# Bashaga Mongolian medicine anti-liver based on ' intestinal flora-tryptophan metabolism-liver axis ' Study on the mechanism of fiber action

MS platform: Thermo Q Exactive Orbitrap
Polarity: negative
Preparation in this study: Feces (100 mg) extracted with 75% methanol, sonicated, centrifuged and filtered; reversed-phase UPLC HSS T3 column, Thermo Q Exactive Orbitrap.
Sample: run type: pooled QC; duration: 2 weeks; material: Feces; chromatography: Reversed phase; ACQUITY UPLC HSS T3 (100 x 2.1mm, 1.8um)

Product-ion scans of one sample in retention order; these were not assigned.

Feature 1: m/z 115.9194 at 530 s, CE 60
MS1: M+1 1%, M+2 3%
strong (>30%): 99.9244
medium (5-30%): 115.9194
weak (<5%): 100.9245

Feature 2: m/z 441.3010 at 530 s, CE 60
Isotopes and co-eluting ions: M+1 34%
strong (>30%): 78.9575
medium (5-30%): 57.0393 81.0331 91.9296 122.0360 145.8251 266.0531 278.3339

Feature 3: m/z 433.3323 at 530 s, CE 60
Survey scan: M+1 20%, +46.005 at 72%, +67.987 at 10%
strong (>30%): 79.0851 99.9247 122.1078 158.1202 363.9845

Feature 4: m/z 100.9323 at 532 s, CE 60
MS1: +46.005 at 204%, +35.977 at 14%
strong (>30%): 99.9244
medium (5-30%): 100.9246 100.9323
weak (<5%): 100.9596

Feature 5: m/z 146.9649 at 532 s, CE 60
strong (>30%): 61.9870
medium (5-30%): 87.9240

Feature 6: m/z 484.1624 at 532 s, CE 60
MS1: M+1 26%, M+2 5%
strong (>30%): 99.9243 116.9272
medium (5-30%): 61.9869 115.9195 126.8708 474.2372
weak (<5%): 117.9268 149.8874 343.7025

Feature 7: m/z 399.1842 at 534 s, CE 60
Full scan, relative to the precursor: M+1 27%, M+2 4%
strong (>30%): 99.9244 116.9272
medium (5-30%): 100.9322 115.9194 117.9271
weak (<5%): 100.9245

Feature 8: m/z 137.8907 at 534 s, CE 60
strong (>30%): 99.9245 100.9246
medium (5-30%): 93.0331 101.9228 137.8903

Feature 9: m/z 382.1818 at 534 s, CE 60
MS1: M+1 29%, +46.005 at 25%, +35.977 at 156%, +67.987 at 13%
strong (>30%): 99.9245
medium (5-30%): 64.0093 167.0147 181.8799 215.9414

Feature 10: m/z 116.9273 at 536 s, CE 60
strong (>30%): 99.9244
medium (5-30%): 100.9245 116.9272

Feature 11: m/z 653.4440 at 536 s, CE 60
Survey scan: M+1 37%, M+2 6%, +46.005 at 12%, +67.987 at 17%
strong (>30%): 92.3406 505.1897
medium (5-30%): 61.4781 66.1705 66.9916 68.2236 69.3649 102.6046 222.5682 301.3872

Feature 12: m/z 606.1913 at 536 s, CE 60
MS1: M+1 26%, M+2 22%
strong (>30%): 125.8719 127.8691
medium (5-30%): 59.0722 112.1294 150.8997 157.8621 159.8592 162.8382 407.0341 493.1563
